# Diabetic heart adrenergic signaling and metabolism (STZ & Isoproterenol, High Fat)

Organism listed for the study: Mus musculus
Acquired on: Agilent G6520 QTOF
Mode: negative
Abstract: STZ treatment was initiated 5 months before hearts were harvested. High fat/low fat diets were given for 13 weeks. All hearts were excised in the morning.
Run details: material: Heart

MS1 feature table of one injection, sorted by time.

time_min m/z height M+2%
26.47 633.333 1.1e3 -
26.47 631.323 1.0e3 -
26.47 532.270 1.0e3 -
26.47 538.274 7.4e2 -
26.47 521.259 7.2e2 -
26.47 215.900 7.0e2 -
26.47 537.268 6.9e2 -
26.47 334.124 6.7e2 -
26.48 563.304 1.2e3 -
26.48 544.257 1.2e3 -
26.48 472.221 1.2e3 -
26.48 548.267 1.1e3 -
26.48 546.280 1.1e3 -
26.48 549.256 1.1e3 -
26.48 625.310 1.0e3 -
26.48 192.057 9.7e2 -
26.48 694.329 9.5e2 -
26.48 479.239 9.2e2 -
26.48 270.887 9.0e2 -
26.48 576.270 8.8e2 -
26.48 959.933 8.0e2 -
26.48 523.240 7.7e2 -
26.50 260.904 1.2e3 -
26.50 628.296 9.6e2 -
26.50 602.289 9.2e2 -
26.50 567.261 8.6e2 -
26.50 539.265 7.9e2 -
26.50 825.398 7.4e2 -
26.50 347.186 7.3e2 -
26.50 616.286 6.5e2 -
26.50 540.249 6.4e2 -
26.52 708.330 1.1e3 -
26.52 767.354 1.1e3 -
26.52 620.298 1.1e3 -
26.52 680.320 1.0e3 -
26.52 575.285 1.0e3 -
26.52 559.291 1.0e3 -
26.52 572.265 9.9e2 -
26.52 599.302 9.8e2 -
26.52 604.293 8.9e2 -
26.52 722.341 8.5e2 -
26.53 676.322 1.2e3 -
26.53 695.329 1.2e3 -
26.53 678.329 1.2e3 -
26.53 380.885 1.2e3 -
26.53 499.242 1.1e3 -
26.53 629.315 1.1e3 -
26.53 724.338 1.0e3 -
26.53 622.301 1.0e3 -
26.53 604.300 1.0e3 -
26.53 720.334 9.9e2 -
26.53 795.370 9.2e2 -
26.53 252.999 8.8e2 -
26.53 364.213 8.2e2 -
26.53 668.306 7.8e2 -
26.55 641.303 1.2e3 -
26.55 634.321 1.2e3 -
26.55 642.305 1.2e3 -
26.55 873.405 1.1e3 -
26.55 638.310 1.1e3 -
26.55 587.275 1.1e3 -
26.55 704.347 1.0e3 -
26.55 606.301 1.0e3 -
26.55 696.323 1.0e3 -
26.55 829.388 1.0e3 -
26.55 603.308 1.0e3 -
26.55 670.309 9.9e2 -
26.55 579.295 9.6e2 -
26.55 787.346 9.1e2 -
26.55 611.299 8.0e2 -
26.55 810.390 8.0e2 -
26.55 177.028 8.0e2 -
26.55 732.333 7.6e2 -
26.55 814.373 7.3e2 -
26.57 491.257 1.2e3 -
26.57 627.302 1.2e3 -
26.57 771.344 1.2e3 -
26.57 733.337 1.2e3 -
26.57 839.378 1.1e3 -
26.57 719.338 1.1e3 -
26.57 798.372 1.1e3 -
26.57 799.383 1.1e3 -
26.57 318.869 1.0e3 -
26.57 654.303 1.0e3 -
26.57 752.343 9.9e2 -
26.57 748.348 9.6e2 -
26.57 782.362 9.1e2 -
26.57 403.180 8.5e2 -
26.57 610.308 8.2e2 -
26.57 566.280 8.0e2 -
26.57 841.381 7.5e2 -
26.57 341.013 6.7e2 -
26.58 742.352 1.3e3 -
26.58 770.356 1.2e3 -
26.58 593.313 1.1e3 -
26.58 815.366 1.1e3 -
26.58 795.355 1.1e3 -
26.58 797.370 1.0e3 -
26.58 706.336 1.0e3 -
26.58 261.111 1.0e3 -
26.58 853.390 9.6e2 105
26.58 901.411 9.2e2 -
26.58 782.380 9.2e2 -
26.58 744.354 8.3e2 -
26.58 788.348 8.2e2 -
26.58 818.376 8.1e2 -
26.58 798.388 7.8e2 -
26.58 889.406 7.6e2 -
26.58 840.369 7.4e2 -
26.60 761.365 1.2e3 -
26.60 813.378 1.2e3 -
26.60 774.346 1.2e3 -
26.60 688.327 1.1e3 -
26.60 720.321 1.1e3 -
26.60 667.308 1.1e3 -
26.60 772.355 1.0e3 -
26.60 871.401 1.0e3 -
26.60 640.300 9.4e2 -
26.60 364.220 9.1e2 -
26.60 802.358 9.1e2 -
26.60 764.341 9.0e2 -
26.60 814.360 8.3e2 -
26.60 893.400 8.2e2 -
26.60 557.272 7.8e2 -
26.60 872.389 7.4e2 -
26.60 414.233 7.0e2 -
26.60 572.280 7.0e2 -
26.62 777.335 1.3e3 -
26.62 731.338 1.2e3 -
26.62 667.319 1.2e3 -
26.62 785.350 1.2e3 -
26.62 646.316 1.2e3 -
26.62 768.353 1.1e3 -
26.62 721.338 1.1e3 -
26.62 290.892 1.0e3 -
26.62 859.386 1.0e3 -
26.62 812.368 1.0e3 -
26.62 570.272 9.9e2 -
26.62 857.383 9.6e2 -
26.62 833.362 9.5e2 -
26.62 803.349 9.4e2 -
26.62 913.428 9.3e2 -
26.62 867.391 8.4e2 -
26.63 827.384 1.2e3 -
26.63 470.237 1.1e3 -
26.63 775.346 1.1e3 -
26.63 600.300 1.0e3 -
26.63 877.384 1.0e3 -
26.63 846.364 1.0e3 -
26.63 249.024 9.9e2 -
26.63 823.361 8.9e2 -
26.63 967.405 8.8e2 -
26.63 865.399 8.7e2 -
26.63 208.055 8.4e2 -
26.63 796.359 8.0e2 -
26.63 836.388 7.7e2 -
26.63 963.403 7.3e2 -
26.65 821.351 1.1e3 -
26.65 831.363 1.0e3 -
26.65 903.401 9.3e2 -
26.65 734.333 7.9e2 -
26.65 874.402 7.9e2 -
26.65 937.387 7.8e2 -
26.65 861.366 7.4e2 -
26.65 746.327 6.8e2 -
26.65 949.407 6.7e2 -
26.67 725.355 1.2e3 -
26.67 749.325 1.2e3 -
26.67 531.277 1.1e3 -
26.67 805.339 1.1e3 -
26.67 436.255 9.7e2 -
26.67 546.288 9.3e2 -
26.67 848.386 9.2e2 -
26.67 472.225 9.2e2 -
26.67 547.279 9.1e2 -
26.67 931.402 8.8e2 -
26.67 876.388 8.5e2 -
26.67 173.064 8.2e2 -
26.67 923.384 8.1e2 -
26.67 541.272 7.7e2 -
26.67 921.394 7.7e2 -
26.67 892.403 7.5e2 -
26.67 493.264 7.0e2 -
26.68 883.393 1.2e3 -
26.68 849.381 1.2e3 -
26.68 565.289 1.1e3 -
26.68 909.403 1.1e3 86
26.68 680.324 1.1e3 -
26.68 807.344 1.1e3 -
26.68 839.360 1.0e3 -
26.68 417.246 9.7e2 -
26.68 939.402 9.7e2 -
26.68 750.322 9.7e2 -
26.68 649.305 8.9e2 -
26.68 929.427 8.4e2 -
26.68 941.404 7.8e2 -
26.68 830.366 7.6e2 -
26.70 485.249 9.8e2 -
26.70 808.355 9.3e2 -
26.70 347.071 8.9e2 -
26.70 621.315 8.5e2 -
26.70 905.392 8.4e2 -
26.70 511.269 8.2e2 -
26.70 781.376 7.4e2 -
26.70 804.341 6.8e2 -
26.72 470.230 1.0e3 -
26.72 457.256 9.0e2 -
26.72 527.260 8.3e2 -
26.72 652.331 7.3e2 -
26.72 520.276 7.3e2 -
26.72 733.313 7.3e2 -
26.72 458.189 6.7e2 -
26.73 253.004 1.1e3 -
26.73 903.389 9.3e2 -
26.73 893.381 9.0e2 -
26.73 472.233 8.3e2 -
26.73 692.328 8.2e2 -
26.73 802.338 6.8e2 -
26.73 209.051 6.4e2 -
26.75 304.153 1.2e3 -
26.75 177.028 9.3e2 -
26.75 563.328 9.0e2 -
26.75 235.908 8.2e2 -
26.75 764.323 7.9e2 -
26.75 451.271 7.4e2 -
26.75 1001.412 6.6e2 -
26.77 349.004 1.1e3 -
26.77 653.337 1.1e3 -
26.77 293.875 1.1e3 -
26.77 686.349 1.0e3 -
26.77 813.355 8.3e2 -
26.77 543.281 7.2e2 -
26.77 778.368 7.0e2 -
26.77 549.283 6.4e2 -
26.77 770.365 6.3e2 -
26.78 391.230 1.2e3 -
26.78 883.380 1.0e3 -
26.78 849.369 9.7e2 -
26.78 192.055 9.5e2 -
26.78 352.839 7.9e2 -
26.78 768.338 7.7e2 -
26.78 321.178 7.5e2 -
26.78 820.358 6.4e2 -
26.80 610.321 1.0e3 -
26.80 682.334 8.8e2 -
26.80 678.351 8.7e2 -
26.80 710.331 8.5e2 -
26.80 464.256 8.1e2 -
26.82 361.171 1.2e3 -
26.82 349.057 1.2e3 -
26.82 644.324 9.1e2 -
26.82 311.015 7.9e2 -
26.82 812.373 7.5e2 -
26.82 743.353 7.1e2 -
26.82 745.339 6.5e2 -
26.82 631.318 6.3e2 -
26.83 452.975 1.2e3 -
26.83 117.028 1.2e3 -
26.83 364.218 1.0e3 -
26.83 329.009 9.1e2 -
26.83 579.308 7.3e2 -
26.83 610.312 7.0e2 -
26.83 449.004 6.4e2 -
26.85 665.307 1.1e3 -
26.85 446.997 1.0e3 -
26.85 259.964 9.4e2 -
26.85 753.353 9.4e2 -
26.85 409.257 8.3e2 -
26.85 757.364 8.1e2 -
26.85 392.214 7.8e2 -
26.85 211.919 7.2e2 -
26.85 687.341 6.7e2 -
26.87 278.137 1.1e3 -
26.87 530.291 1.1e3 -
26.87 431.243 1.0e3 -
26.87 347.063 9.5e2 -
26.87 593.305 8.0e2 -
26.87 657.325 7.6e2 -
26.87 544.274 7.2e2 -
26.88 404.212 1.2e3 -
26.88 406.223 1.1e3 -
26.88 460.251 8.4e2 -
26.88 347.071 7.9e2 -
26.90 365.207 1.1e3 -
26.90 665.313 9.9e2 -
26.90 440.852 9.7e2 -
26.90 239.046 9.0e2 -
26.90 637.177 9.0e2 -
26.90 270.880 8.4e2 -
26.90 223.014 6.4e2 -
26.91 110.992 9.9e2 -
26.91 636.177 8.1e2 -
26.91 511.268 6.9e2 -
26.91 644.338 6.9e2 -
26.93 465.253 1.2e3 -
26.93 259.905 1.2e3 -
26.93 691.333 9.3e2 -
26.93 414.232 9.0e2 -
26.93 321.177 7.0e2 -
26.95 505.255 1.1e3 -
26.95 217.088 8.9e2 -
26.95 681.329 7.5e2 -
26.96 490.269 1.2e3 -
26.96 315.237 7.1e2 -
26.96 415.256 6.4e2 -
26.98 637.331 1.2e3 -
26.98 230.902 8.9e2 -
26.98 457.265 8.3e2 -
26.98 344.962 8.1e2 -
26.98 134.963 7.0e2 -
26.98 693.324 6.5e2 -
27.00 504.280 9.6e2 -
27.00 619.315 8.4e2 -
27.01 321.057 1.0e3 -
27.01 318.131 9.5e2 -
27.01 273.869 7.7e2 -
27.01 215.900 6.7e2 -
27.01 625.340 6.7e2 -
27.03 365.204 1.0e3 -
27.03 639.299 8.6e2 -
27.03 431.250 7.5e2 -
27.03 294.875 7.2e2 -
27.03 544.079 6.9e2 -
27.03 196.982 6.7e2 -
27.03 341.014 6.4e2 -
27.05 185.142 1.1e3 -
27.05 346.095 1.1e3 -
27.05 466.277 7.8e2 -
27.06 176.891 1.2e3 -
27.06 276.915 7.9e2 -
27.08 361.167 1.1e3 -
27.08 423.028 8.0e2 -
27.08 532.284 7.6e2 -
27.08 237.117 6.5e2 -
27.10 404.211 1.2e3 -
27.10 235.908 8.2e2 -
27.10 513.276 6.7e2 -
27.11 649.180 1.0e3 -
27.11 451.282 7.0e2 -
27.11 655.331 6.6e2 -
27.11 565.301 6.6e2 -
27.13 431.236 7.7e2 -
27.13 504.276 7.6e2 -
27.13 257.805 6.5e2 -
27.15 337.884 1.1e3 -
27.15 385.043 7.9e2 -
27.15 436.258 6.9e2 -
27.15 358.863 6.8e2 -
27.15 235.101 6.5e2 -
27.16 651.179 9.0e2 -
27.16 347.075 8.0e2 -
27.18 313.889 8.5e2 -
27.18 176.912 7.9e2 -
27.18 316.865 7.8e2 -
27.20 213.173 9.3e2 -
27.20 318.867 9.2e2 -
27.20 273.866 8.2e2 -
27.20 271.210 8.0e2 -
27.20 505.262 8.0e2 -
27.20 98.944 7.2e2 -
27.20 256.219 7.2e2 -
27.20 711.328 6.3e2 -
27.21 177.028 1.1e3 -
27.21 523.080 1.1e3 -
27.21 365.201 8.5e2 -
27.21 595.098 6.9e2 -
27.21 563.326 6.4e2 -
27.23 476.296 1.1e3 -
27.25 213.171 1.1e3 -
27.25 383.049 1.1e3 -
27.25 314.889 1.0e3 -
27.25 274.036 1.0e3 -
27.25 419.235 8.1e2 -
27.25 468.109 6.9e2 -
27.25 365.871 6.9e2 -
27.25 609.326 6.7e2 -
27.26 617.318 1.2e3 -
27.28 249.017 1.1e3 -
27.28 593.105 1.1e3 -
27.30 729.326 6.8e2 -
27.30 765.323 6.7e2 -
27.30 280.888 6.3e2 -
27.31 594.938 9.4e2 -
27.31 297.807 8.2e2 -
27.31 347.194 7.5e2 -
27.31 294.872 7.2e2 -
27.31 217.088 6.5e2 -
27.33 321.183 7.7e2 -
27.33 727.332 7.6e2 -
27.33 395.072 7.1e2 -
27.33 451.277 6.5e2 -
27.35 581.047 1.2e3 -
27.35 529.267 8.1e2 -
27.35 476.289 8.1e2 -
27.35 311.892 8.1e2 -
27.35 219.831 6.9e2 -
27.36 445.269 1.0e3 -
27.38 230.902 8.2e2 -
27.38 120.027 7.4e2 -
27.38 594.105 6.8e2 -
